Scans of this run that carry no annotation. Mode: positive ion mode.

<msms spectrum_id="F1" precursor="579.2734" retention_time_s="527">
<ions>
  <p x="104.9984" ab="44"/>
  <p x="149.0217" ab="56"/>
  <p x="151.0447" ab="47"/>
  <p x="176.1107" ab="60"/>
  <p x="186.9967" ab="58"/>
  <p x="212.9806" ab="76"/>
  <p x="230.9897" ab="140"/>
  <p x="249.0060" ab="160"/>
  <p x="250.0067" ab="44"/>
  <p x="254.9827" ab="44"/>
  <p x="269.0031" ab="63"/>
  <p x="283.0118" ab="56"/>
  <p x="290.0262" ab="55"/>
  <p x="311.2935" ab="44"/>
  <p x="313.2762" ab="112"/>
  <p x="314.2916" ab="45"/>
  <p x="353.2685" ab="1000"/>
  <p x="354.2731" ab="143"/>
  <p x="355.2622" ab="70"/>
  <p x="395.2768" ab="65"/>
  <p x="407.2762" ab="42"/>
  <p x="413.0937" ab="51"/>
  <p x="429.0226" ab="43"/>
  <p x="445.2965" ab="45"/>
  <p x="481.3149" ab="58"/>
  <p x="482.3106" ab="53"/>
  <p x="561.2709" ab="43"/>
  <p x="579.2778" ab="115"/>
</ions>
</msms>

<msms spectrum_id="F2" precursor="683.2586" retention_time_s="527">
<ions>
  <p x="198.9695" ab="54"/>
  <p x="232.9461" ab="59"/>
  <p x="246.9568" ab="64"/>
  <p x="272.9960" ab="54"/>
  <p x="292.9675" ab="55"/>
  <p x="345.0287" ab="221"/>
  <p x="439.2016" ab="106"/>
  <p x="440.1995" ab="62"/>
  <p x="440.2445" ab="55"/>
  <p x="495.2635" ab="377"/>
  <p x="496.2742" ab="218"/>
  <p x="497.2761" ab="115"/>
  <p x="497.3336" ab="56"/>
  <p x="551.3269" ab="229"/>
  <p x="552.3397" ab="220"/>
  <p x="553.3237" ab="129"/>
  <p x="601.2628" ab="1000"/>
  <p x="602.2642" ab="400"/>
  <p x="603.2760" ab="80"/>
  <p x="607.3917" ab="326"/>
  <p x="608.3998" ab="183"/>
  <p x="608.4728" ab="60"/>
  <p x="609.4149" ab="53"/>
  <p x="623.2487" ab="114"/>
  <p x="663.4622" ab="176"/>
  <p x="664.4564" ab="171"/>
  <p x="665.4733" ab="89"/>
  <p x="679.4579" ab="54"/>
</ions>
</msms>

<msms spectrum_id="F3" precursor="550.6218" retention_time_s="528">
<ions>
  <p x="67.0764" ab="26"/>
  <p x="128.9518" ab="24"/>
  <p x="153.1216" ab="32"/>
  <p x="173.0809" ab="27"/>
  <p x="175.1354" ab="23"/>
  <p x="179.1077" ab="25"/>
  <p x="199.1936" ab="38"/>
  <p x="219.1823" ab="34"/>
  <p x="222.9695" ab="29"/>
  <p x="249.9969" ab="29"/>
  <p x="260.2426" ab="26"/>
  <p x="267.1300" ab="31"/>
  <p x="275.8120" ab="32"/>
  <p x="282.2793" ab="23"/>
  <p x="284.1768" ab="25"/>
  <p x="286.9389" ab="27"/>
  <p x="298.3472" ab="74"/>
  <p x="299.3387" ab="28"/>
  <p x="302.1792" ab="25"/>
  <p x="340.9433" ab="23"/>
  <p x="346.2589" ab="24"/>
  <p x="347.7920" ab="30"/>
  <p x="424.8599" ab="23"/>
  <p x="429.9864" ab="25"/>
  <p x="443.1610" ab="26"/>
  <p x="451.0489" ab="24"/>
  <p x="464.8957" ab="26"/>
  <p x="550.6274" ab="1000"/>
</ions>
</msms>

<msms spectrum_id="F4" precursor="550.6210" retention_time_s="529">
<ions>
  <p x="99.1145" ab="23"/>
  <p x="104.9929" ab="25"/>
  <p x="105.9907" ab="20"/>
  <p x="154.9749" ab="19"/>
  <p x="192.9950" ab="22"/>
  <p x="193.0143" ab="23"/>
  <p x="215.0069" ab="19"/>
  <p x="232.9393" ab="18"/>
  <p x="241.0081" ab="22"/>
  <p x="285.9893" ab="20"/>
  <p x="296.3139" ab="18"/>
  <p x="298.3505" ab="37"/>
  <p x="302.8809" ab="17"/>
  <p x="304.9765" ab="22"/>
  <p x="323.1547" ab="21"/>
  <p x="324.7959" ab="18"/>
  <p x="342.2879" ab="18"/>
  <p x="346.7946" ab="17"/>
  <p x="370.2599" ab="30"/>
  <p x="383.8431" ab="21"/>
  <p x="407.2410" ab="20"/>
  <p x="426.8453" ab="18"/>
  <p x="460.7112" ab="18"/>
  <p x="482.6617" ab="22"/>
  <p x="490.2622" ab="19"/>
  <p x="512.7220" ab="20"/>
  <p x="528.3234" ab="22"/>
  <p x="550.6288" ab="1000"/>
</ions>
</msms>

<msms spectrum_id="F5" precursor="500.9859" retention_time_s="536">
<ions>
  <p x="104.9916" ab="299"/>
  <p x="108.9202" ab="132"/>
  <p x="121.0951" ab="177"/>
  <p x="127.9738" ab="139"/>
  <p x="135.0240" ab="153"/>
  <p x="159.0919" ab="146"/>
  <p x="172.9857" ab="392"/>
  <p x="184.8862" ab="278"/>
  <p x="186.9974" ab="1000"/>
  <p x="187.2052" ab="153"/>
  <p x="187.9913" ab="243"/>
  <p x="198.9863" ab="195"/>
  <p x="201.1887" ab="139"/>
  <p x="254.9908" ab="274"/>
  <p x="268.8882" ab="146"/>
  <p x="269.0059" ab="545"/>
  <p x="270.0041" ab="142"/>
  <p x="315.0200" ab="177"/>
  <p x="323.1576" ab="184"/>
  <p x="338.1115" ab="177"/>
  <p x="349.3183" ab="188"/>
  <p x="413.3443" ab="135"/>
  <p x="417.2264" ab="160"/>
  <p x="417.8968" ab="156"/>
  <p x="444.2171" ab="153"/>
  <p x="466.9437" ab="135"/>
  <p x="499.4112" ab="153"/>
  <p x="499.4734" ab="146"/>
</ions>
</msms>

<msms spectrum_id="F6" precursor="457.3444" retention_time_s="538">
<ions>
  <p x="104.9902" ab="500"/>
  <p x="129.9882" ab="689"/>
  <p x="135.0794" ab="672"/>
  <p x="135.1464" ab="500"/>
  <p x="145.0110" ab="724"/>
  <p x="171.0882" ab="707"/>
  <p x="184.8915" ab="655"/>
  <p x="184.9105" ab="517"/>
  <p x="186.8897" ab="655"/>
  <p x="186.9941" ab="741"/>
  <p x="191.0281" ab="517"/>
  <p x="199.0395" ab="758"/>
  <p x="212.0060" ab="845"/>
  <p x="222.1245" ab="758"/>
  <p x="226.1524" ab="655"/>
  <p x="243.1311" ab="655"/>
  <p x="249.9532" ab="586"/>
  <p x="277.1083" ab="1000"/>
  <p x="315.2104" ab="621"/>
  <p x="320.0159" ab="621"/>
  <p x="334.9668" ab="845"/>
  <p x="337.0919" ab="552"/>
  <p x="340.1033" ab="862"/>
  <p x="366.3074" ab="655"/>
  <p x="367.2518" ab="689"/>
  <p x="378.9936" ab="517"/>
  <p x="425.3563" ab="569"/>
  <p x="426.3166" ab="586"/>
</ions>
</msms>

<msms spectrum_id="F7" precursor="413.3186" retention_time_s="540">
<ions>
  <p x="128.9496" ab="95"/>
  <p x="162.9575" ab="115"/>
  <p x="171.1037" ab="102"/>
  <p x="178.1272" ab="132"/>
  <p x="184.9942" ab="87"/>
  <p x="202.1572" ab="77"/>
  <p x="205.0058" ab="122"/>
  <p x="224.9488" ab="137"/>
  <p x="228.9811" ab="95"/>
  <p x="233.1675" ab="85"/>
  <p x="248.9230" ab="110"/>
  <p x="249.1049" ab="112"/>
  <p x="251.1238" ab="95"/>
  <p x="262.9895" ab="90"/>
  <p x="263.9869" ab="85"/>
  <p x="266.8929" ab="85"/>
  <p x="301.2607" ab="80"/>
  <p x="302.8539" ab="85"/>
  <p x="303.2277" ab="100"/>
  <p x="329.2489" ab="82"/>
  <p x="333.3201" ab="110"/>
  <p x="357.4370" ab="137"/>
  <p x="368.1096" ab="95"/>
  <p x="369.1406" ab="112"/>
  <p x="369.3528" ab="102"/>
  <p x="388.0826" ab="92"/>
  <p x="393.2786" ab="105"/>
  <p x="413.3241" ab="1000"/>
</ions>
</msms>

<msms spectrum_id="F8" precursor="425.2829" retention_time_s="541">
<ions>
  <p x="104.9922" ab="1000"/>
  <p x="111.0641" ab="387"/>
  <p x="130.0018" ab="687"/>
  <p x="177.0540" ab="512"/>
  <p x="184.8835" ab="425"/>
  <p x="187.9978" ab="550"/>
  <p x="259.8603" ab="450"/>
  <p x="260.8668" ab="550"/>
  <p x="262.9929" ab="500"/>
  <p x="265.2324" ab="362"/>
  <p x="277.9995" ab="537"/>
  <p x="311.2302" ab="500"/>
  <p x="322.3109" ab="500"/>
  <p x="335.1416" ab="600"/>
  <p x="342.2594" ab="387"/>
  <p x="344.9724" ab="500"/>
  <p x="345.2457" ab="412"/>
  <p x="367.9038" ab="437"/>
  <p x="380.1016" ab="525"/>
  <p x="380.3808" ab="350"/>
  <p x="382.3963" ab="450"/>
  <p x="385.1855" ab="525"/>
  <p x="386.9789" ab="387"/>
  <p x="411.3374" ab="387"/>
  <p x="423.2102" ab="512"/>
</ions>
</msms>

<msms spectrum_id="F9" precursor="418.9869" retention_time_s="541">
<ions>
  <p x="104.9892" ab="665"/>
  <p x="105.0126" ab="147"/>
  <p x="105.0737" ab="113"/>
  <p x="106.9924" ab="151"/>
  <p x="119.0642" ab="135"/>
  <p x="171.1395" ab="1000"/>
  <p x="172.1444" ab="119"/>
  <p x="172.9802" ab="163"/>
  <p x="175.0340" ab="147"/>
  <p x="182.8961" ab="88"/>
  <p x="184.8897" ab="135"/>
  <p x="185.8825" ab="179"/>
  <p x="186.8870" ab="110"/>
  <p x="186.9948" ab="470"/>
  <p x="187.0202" ab="132"/>
  <p x="187.9953" ab="91"/>
  <p x="188.9150" ab="135"/>
  <p x="220.9347" ab="116"/>
  <p x="254.9862" ab="254"/>
  <p x="255.0880" ab="125"/>
  <p x="262.9509" ab="172"/>
  <p x="266.9061" ab="154"/>
  <p x="269.0026" ab="169"/>
  <p x="339.2971" ab="125"/>
  <p x="383.3456" ab="122"/>
  <p x="401.2570" ab="135"/>
  <p x="417.3096" ab="157"/>
  <p x="417.3643" ab="113"/>
</ions>
</msms>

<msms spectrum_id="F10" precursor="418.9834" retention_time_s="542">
<ions>
  <p x="82.8740" ab="86"/>
  <p x="104.9933" ab="1000"/>
  <p x="135.0055" ab="101"/>
  <p x="171.1394" ab="292"/>
  <p x="172.9816" ab="239"/>
  <p x="184.8925" ab="150"/>
  <p x="186.8816" ab="132"/>
  <p x="186.9969" ab="313"/>
  <p x="187.9964" ab="236"/>
  <p x="216.9567" ab="117"/>
  <p x="228.1454" ab="135"/>
  <p x="241.0397" ab="68"/>
  <p x="254.9991" ab="98"/>
  <p x="258.1716" ab="83"/>
  <p x="261.1615" ab="144"/>
  <p x="266.0686" ab="175"/>
  <p x="269.0089" ab="107"/>
  <p x="270.1287" ab="104"/>
  <p x="271.0086" ab="71"/>
  <p x="278.1554" ab="71"/>
  <p x="304.1288" ab="110"/>
  <p x="315.1399" ab="101"/>
  <p x="327.0225" ab="74"/>
  <p x="332.1741" ab="138"/>
  <p x="337.1139" ab="126"/>
  <p x="337.2417" ab="123"/>
  <p x="401.0459" ab="110"/>
  <p x="402.3492" ab="98"/>
</ions>
</msms>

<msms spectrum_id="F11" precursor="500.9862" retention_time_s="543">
<ions>
  <p x="104.9925" ab="136"/>
  <p x="129.9883" ab="131"/>
  <p x="149.1031" ab="124"/>
  <p x="156.2056" ab="109"/>
  <p x="172.9807" ab="198"/>
  <p x="184.8877" ab="107"/>
  <p x="184.9159" ab="139"/>
  <p x="184.9862" ab="107"/>
  <p x="186.9957" ab="1000"/>
  <p x="189.0161" ab="104"/>
  <p x="189.0462" ab="122"/>
  <p x="198.0533" ab="119"/>
  <p x="223.0620" ab="112"/>
  <p x="226.9007" ab="104"/>
  <p x="254.9850" ab="221"/>
  <p x="256.0608" ab="104"/>
  <p x="269.0044" ab="189"/>
  <p x="269.9995" ab="169"/>
  <p x="271.2050" ab="122"/>
  <p x="341.2375" ab="136"/>
  <p x="359.1649" ab="122"/>
  <p x="437.2455" ab="112"/>
  <p x="467.3046" ab="124"/>
  <p x="481.4406" ab="104"/>
  <p x="498.4852" ab="129"/>
  <p x="499.1623" ab="109"/>
  <p x="499.2245" ab="109"/>
  <p x="499.2867" ab="112"/>
</ions>
</msms>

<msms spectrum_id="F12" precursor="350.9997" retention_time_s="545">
<ions>
  <p x="90.9740" ab="80"/>
  <p x="104.0692" ab="56"/>
  <p x="104.9907" ab="1000"/>
  <p x="129.9905" ab="140"/>
  <p x="163.1505" ab="62"/>
  <p x="175.1040" ab="82"/>
  <p x="184.8905" ab="495"/>
  <p x="184.9754" ab="74"/>
  <p x="185.8850" ab="85"/>
  <p x="186.8841" ab="85"/>
  <p x="186.9983" ab="400"/>
  <p x="188.0038" ab="89"/>
  <p x="189.0762" ab="74"/>
  <p x="189.9714" ab="78"/>
  <p x="190.0838" ab="66"/>
  <p x="205.0058" ab="66"/>
  <p x="224.8803" ab="47"/>
  <p x="237.1623" ab="85"/>
  <p x="268.0931" ab="74"/>
  <p x="269.0006" ab="165"/>
  <p x="272.3162" ab="68"/>
  <p x="289.1125" ab="72"/>
  <p x="293.1160" ab="83"/>
  <p x="327.0548" ab="83"/>
  <p x="328.0445" ab="78"/>
  <p x="348.2412" ab="54"/>
  <p x="349.2736" ab="54"/>
</ions>
</msms>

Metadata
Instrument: impact
Method: injection 20 uL
Material: sea surface water
Extract: carbon solid-phase filter
Title: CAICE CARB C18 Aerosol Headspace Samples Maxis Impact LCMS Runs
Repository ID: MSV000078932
